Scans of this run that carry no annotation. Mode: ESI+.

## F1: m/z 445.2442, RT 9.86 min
Small [0-20%] at m/z 104.9906, 198.0820, 234.1789, 353.2339, 375.1911, 388.2185, 391.1938, 399.2305, 404.9622, 443.1728.
Large [20-100%] at m/z 443.2980, 445.2405.

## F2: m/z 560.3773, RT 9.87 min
Small [0-20%] at m/z 80.9453, 109.0596, 204.1230, 261.1577, 318.1935, 373.0746, 393.2126, 507.3418, 558.3676.
Large [20-100%] at m/z 457.2819, 515.3180, 557.3871, 557.4603, 560.3837.

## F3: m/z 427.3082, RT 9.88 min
Small [0-20%] at m/z 89.0585, 90.9735, 134.0635, 147.0999, 190.9676, 220.9974, 249.1888, 263.1674, 333.1490, 373.1559, 414.2089, 425.1512, 425.2852.
Large [20-100%] at m/z 427.3029.

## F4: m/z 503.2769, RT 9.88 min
Large [20-100%] at m/z 267.2427, 286.8044, 289.0572, 341.1878, 352.9356, 399.2332, 457.2758, 458.2727, 501.2661, 501.2986, 501.3526, 501.4559.

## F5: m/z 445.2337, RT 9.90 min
Small [0-20%] at m/z 90.9762, 96.0599, 107.9659, 225.0446, 353.2414, 410.8935, 427.3430, 442.8737, 443.2518.
Large [20-100%] at m/z 399.2345, 443.2955, 443.3363, 445.2398.

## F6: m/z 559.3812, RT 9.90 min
Small [0-20%] at m/z 87.0435, 124.0376, 124.0852, 165.0932, 184.8815, 214.1406, 244.2250, 325.0386, 515.2875, 515.3196, 516.3118, 546.6060, 557.3861.
Large [20-100%] at m/z 559.3851.

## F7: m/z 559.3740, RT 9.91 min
Small [0-20%] at m/z 117.0916, 124.0711, 225.0400, 230.9384, 274.9553, 346.1945, 415.2371, 478.9314, 513.3599, 515.3134, 516.3272, 556.3715, 557.3594.
Large [20-100%] at m/z 559.3813.

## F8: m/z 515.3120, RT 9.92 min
Large [20-100%] at m/z 82.9413, 89.0581, 171.1424, 207.2107, 217.1151, 219.1393, 256.2639, 284.2616, 309.2757, 469.3043, 512.5023, 513.3706, 513.3998, 513.4985.

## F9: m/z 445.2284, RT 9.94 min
Small [0-20%] at m/z 219.0952, 223.0608, 279.0381, 290.9741, 306.9005, 353.2392, 408.3980.
Large [20-100%] at m/z 168.0717, 197.9238, 262.1416, 341.2041, 399.2354, 400.2508, 443.3130.

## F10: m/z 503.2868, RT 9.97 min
Small [0-20%] at m/z 132.1738, 161.0827, 203.1109, 265.2258, 326.0514, 399.2302, 457.2405, 457.2834, 500.3789, 500.5225, 500.7483, 501.3366, 501.3746.
Large [20-100%] at m/z 503.2841.

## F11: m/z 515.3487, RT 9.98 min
Small [0-20%] at m/z 95.0884, 228.2266, 235.9922, 256.2621, 283.2597, 302.3044, 352.1273, 469.3234, 472.3456, 495.3947, 512.5078, 513.2900, 513.4689.
Large [20-100%] at m/z 515.3516.

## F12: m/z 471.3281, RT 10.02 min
Small [0-20%] at m/z 101.0699, 138.0518, 235.1276, 302.9609, 336.8018, 343.1864, 369.2298, 428.9969, 451.9999, 468.2520, 468.4054.
Large [20-100%] at m/z 471.3284.

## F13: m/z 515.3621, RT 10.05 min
Small [0-20%] at m/z 256.2656, 283.2577, 288.3425, 344.9784, 354.1858, 448.9250, 450.9657, 477.2662, 493.8571, 508.6689, 512.4602, 513.1405, 513.3339.
Large [20-100%] at m/z 515.3561.

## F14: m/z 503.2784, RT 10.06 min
Small [0-20%] at m/z 87.0447, 140.9717, 183.0590, 198.0907, 254.0777, 341.1917, 403.8554, 435.2344, 445.1934, 457.2237, 457.2833, 459.2820, 501.3224.
Large [20-100%] at m/z 503.2839.

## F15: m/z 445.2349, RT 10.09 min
Small [0-20%] at m/z 149.0214, 175.1349, 222.1185, 226.1222, 364.6854, 369.2172, 442.3851.
Large [20-100%] at m/z 227.0664, 319.0052, 341.1912, 399.2394, 443.1328, 443.2546, 443.2927.

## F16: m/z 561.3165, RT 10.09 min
Small [0-20%] at m/z 80.9495, 158.9639, 175.1341, 214.7590, 282.2741, 458.2733, 515.3202, 517.3210, 517.9699, 559.2920, 559.3179, 559.5188.
Large [20-100%] at m/z 559.3785, 561.3235.

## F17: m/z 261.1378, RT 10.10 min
Large [20-100%] at m/z 147.0667, 151.0508, 233.8962, 236.0097, 259.0784.

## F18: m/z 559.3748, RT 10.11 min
Small [0-20%] at m/z 87.0425, 101.0559, 145.0836, 159.1371, 200.1172, 203.1180, 222.9736, 309.1237, 412.6833, 457.2747, 469.3184, 515.3214, 556.4064.
Large [20-100%] at m/z 559.3782.

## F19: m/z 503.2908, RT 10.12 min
Large [20-100%] at m/z 87.0561, 223.1527, 229.0836, 231.0924, 275.0978, 399.2395, 436.9765, 454.9083, 457.2695, 458.2914, 465.9832, 501.2460, 501.3372, 501.5097.

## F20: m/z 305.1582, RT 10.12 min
Small [0-20%] at m/z 236.0020, 261.1302, 262.0272, 263.0398.
Large [20-100%] at m/z 305.1572.

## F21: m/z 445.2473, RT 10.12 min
Small [0-20%] at m/z 106.9644, 140.9724, 239.0861, 275.0528, 279.0779, 353.1781, 391.3773, 399.0364, 399.2361, 436.3778, 442.3614, 443.3333.
Large [20-100%] at m/z 443.2985, 445.2412.

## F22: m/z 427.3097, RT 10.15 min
Large [20-100%] at m/z 90.9756, 118.0859, 165.0898, 303.2319, 425.0211, 425.1774, 425.2881.

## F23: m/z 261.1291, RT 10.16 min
Small [0-20%] at m/z 90.9759, 91.9796, 165.0867, 175.0665, 177.0932, 179.1413, 247.0589.
Large [20-100%] at m/z 261.1291.

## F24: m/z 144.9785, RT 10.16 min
Small [0-20%] at m/z 131.9617.
Large [20-100%] at m/z 121.9648, 144.9796.

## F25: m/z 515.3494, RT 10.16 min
Small [0-20%] at m/z 83.0854, 227.1259, 317.2081, 365.1280, 400.6536, 467.3619, 471.3394, 509.3635, 512.3746, 512.4962, 512.9984, 513.2520, 513.3449.
Large [20-100%] at m/z 515.3538.

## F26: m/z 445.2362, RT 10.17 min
Small [0-20%] at m/z 247.1104, 341.1913, 357.0929, 387.1657, 399.2307, 443.0371, 443.2434, 443.2951, 443.3600.
Large [20-100%] at m/z 445.2375.

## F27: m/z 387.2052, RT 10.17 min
Small [0-20%] at m/z 119.0797, 141.1161, 186.0719, 216.9348, 252.8765, 342.1876, 344.9778.
Large [20-100%] at m/z 162.9996, 341.1884, 385.2527, 385.2957.

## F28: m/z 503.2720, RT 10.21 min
Large [20-100%] at m/z 87.0576, 111.0321, 119.0871, 266.9702, 341.1881, 387.2472, 400.2312, 428.2643, 441.9601, 447.1705, 458.2843, 498.1274, 501.3053, 501.3349.

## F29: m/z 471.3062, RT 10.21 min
Large [20-100%] at m/z 175.0369, 301.0098, 347.0210, 386.9781, 412.3242, 468.2683, 468.9839.

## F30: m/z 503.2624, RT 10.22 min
Large [20-100%] at m/z 161.0201, 169.0506, 255.1735, 366.3289, 414.9703, 455.9907, 457.2779, 458.2338, 458.2620, 500.2737, 500.3844, 501.2630, 501.3224, 501.3797.

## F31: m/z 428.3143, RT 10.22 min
Large [20-100%] at m/z 90.9782, 116.9921, 133.0999, 189.0367, 266.9636, 286.0698, 305.1747, 344.2195, 346.9953, 359.2031, 368.9591, 381.0380.

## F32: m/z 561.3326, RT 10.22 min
Small [0-20%] at m/z 232.9663, 311.3126, 372.2358, 411.2686, 429.2400, 490.3045, 503.2893, 515.3214, 531.6356, 546.4384, 559.2841, 559.5147.
Large [20-100%] at m/z 559.3805, 561.3290.

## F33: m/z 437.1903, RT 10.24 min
Small [0-20%] at m/z 87.0416, 116.9918, 355.9718, 379.2478, 435.2147.
Large [20-100%] at m/z 98.9828, 437.1964.

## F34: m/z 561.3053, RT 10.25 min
Small [0-20%] at m/z 87.0422, 372.9684, 457.2795, 515.3238, 516.3135, 517.2770, 541.3680, 557.0250, 557.4960, 558.3078, 559.2364, 559.3285.
Large [20-100%] at m/z 559.3820, 559.5230.

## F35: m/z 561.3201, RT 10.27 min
Small [0-20%] at m/z 90.9762, 147.1160, 310.3139, 369.2169, 399.2388, 457.2860, 512.4476, 515.3183, 539.6947, 559.2845, 559.5220, 559.5986.
Large [20-100%] at m/z 559.3841, 561.3265.

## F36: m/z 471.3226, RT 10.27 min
Small [0-20%] at m/z 138.9766, 171.1395, 288.1639, 346.3564, 401.2181, 427.2698, 440.6792, 468.0208, 468.3219, 468.4339, 468.5423, 469.0042, 469.3287.
Large [20-100%] at m/z 471.3289.

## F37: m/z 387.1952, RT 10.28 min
Small [0-20%] at m/z 80.9460, 197.0841, 216.9211, 252.9940, 253.1822, 283.1704, 340.3568, 341.1244, 341.1955, 342.0867, 370.2755, 385.2575.
Large [20-100%] at m/z 387.1992.

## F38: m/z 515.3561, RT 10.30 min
Small [0-20%] at m/z 140.0776, 201.1207, 274.2539, 283.2707, 287.1613, 288.9776, 345.8506, 403.1920, 449.1949, 469.3462, 512.4646, 513.3639, 513.4077.
Large [20-100%] at m/z 515.3556.

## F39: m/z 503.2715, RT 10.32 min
Large [20-100%] at m/z 115.9604, 218.9222, 311.1113, 363.2205, 392.9707, 399.1880, 411.2853, 435.2405, 437.1307, 457.2843, 485.3437, 500.9363, 501.3015, 501.3456.

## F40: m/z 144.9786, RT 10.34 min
Small [0-20%] at m/z 131.9604.
Large [20-100%] at m/z 121.9645, 144.9805.

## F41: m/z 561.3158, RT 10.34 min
Small [0-20%] at m/z 87.0517, 90.9754, 226.1249, 228.1753, 310.3082, 420.6529, 448.2968, 457.2891, 515.3286, 538.3691, 559.1225, 559.4380.
Large [20-100%] at m/z 559.3843, 559.5201.

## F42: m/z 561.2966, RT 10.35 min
Small [0-20%] at m/z 101.0572, 124.0883, 216.9256, 226.1150, 310.3055, 331.0262, 393.2286, 439.7667, 457.2798, 515.3178, 516.3253, 559.1951.
Large [20-100%] at m/z 559.3804, 559.5214.

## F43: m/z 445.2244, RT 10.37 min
Large [20-100%] at m/z 90.9744, 140.0691, 177.0558, 198.9911, 354.2501, 399.2380, 443.2971, 443.3292.

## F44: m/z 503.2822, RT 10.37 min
Small [0-20%] at m/z 90.9968, 137.0581, 298.9689, 371.1550, 399.2535, 417.2715, 436.9794, 437.1720, 457.2803, 485.9662, 501.3308, 501.5117.
Large [20-100%] at m/z 503.2787.

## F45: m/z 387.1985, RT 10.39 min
Small [0-20%] at m/z 82.9434, 89.0590, 226.9489, 304.9816, 316.9802, 339.2535, 341.1975, 342.1948, 351.2275, 353.2270, 378.8607, 385.1125.
Large [20-100%] at m/z 385.2615, 387.1994.

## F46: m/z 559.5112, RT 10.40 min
Large [20-100%] at m/z 161.0141, 183.1693, 271.1329, 340.9878, 370.9934, 373.1248, 377.2472, 388.2435, 423.1719, 494.9757, 515.3253, 520.9835, 556.3965, 557.4005.

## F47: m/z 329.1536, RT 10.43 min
Small [0-20%] at m/z 90.9693, 158.9629, 259.1264, 283.1486, 310.3058, 327.2045, 327.3821.
Large [20-100%] at m/z 329.1544.

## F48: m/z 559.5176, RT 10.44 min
Small [0-20%] at m/z 87.0448.
Large [20-100%] at m/z 559.5168.

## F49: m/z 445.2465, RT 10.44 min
Small [0-20%] at m/z 341.1968, 347.1466, 380.2022, 384.1979.
Large [20-100%] at m/z 189.1267, 239.1293, 399.2283, 399.7290, 443.2993, 443.3394.

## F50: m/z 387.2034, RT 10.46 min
Small [0-20%] at m/z 148.9269, 193.0031, 237.1113, 239.2639, 251.0067, 317.1663, 318.9951, 329.1516, 341.1752, 343.2142, 385.0042, 385.2989.
Large [20-100%] at m/z 385.2583, 387.1996.

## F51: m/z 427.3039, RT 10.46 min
Small [0-20%] at m/z 90.9751, 123.0797, 182.1296, 358.9547, 365.1390, 381.2587, 386.9846, 425.2162.
Large [20-100%] at m/z 427.3004.

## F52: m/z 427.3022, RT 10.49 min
Small [0-20%] at m/z 158.9619, 270.9461, 290.9303, 379.9613, 424.4893, 425.3125.
Large [20-100%] at m/z 427.3006.

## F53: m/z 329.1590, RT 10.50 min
Small [0-20%] at m/z 80.9471, 104.9902, 194.0079, 241.9664, 252.9080, 261.8875, 283.1224, 283.1457, 284.1501, 285.0443, 305.0488.
Large [20-100%] at m/z 90.9749, 327.3809, 329.1579.

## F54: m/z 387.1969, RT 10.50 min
Small [0-20%] at m/z 90.9768, 120.9401, 185.0395, 207.2056, 228.0112, 237.1444, 295.1837, 318.9974, 321.0424, 329.1549, 341.1930, 384.6995, 385.2556.
Large [20-100%] at m/z 387.1973.

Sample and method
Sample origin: Homo sapiens
Instrument: maXis impact HD
Study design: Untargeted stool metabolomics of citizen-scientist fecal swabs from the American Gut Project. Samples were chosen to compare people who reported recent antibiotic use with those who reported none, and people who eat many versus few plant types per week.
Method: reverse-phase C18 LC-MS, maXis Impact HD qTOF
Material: stool (fecal swab)
Extract: 90% ethanol-water
Title: American Gut Phase 1 - Metabolomics
Accession: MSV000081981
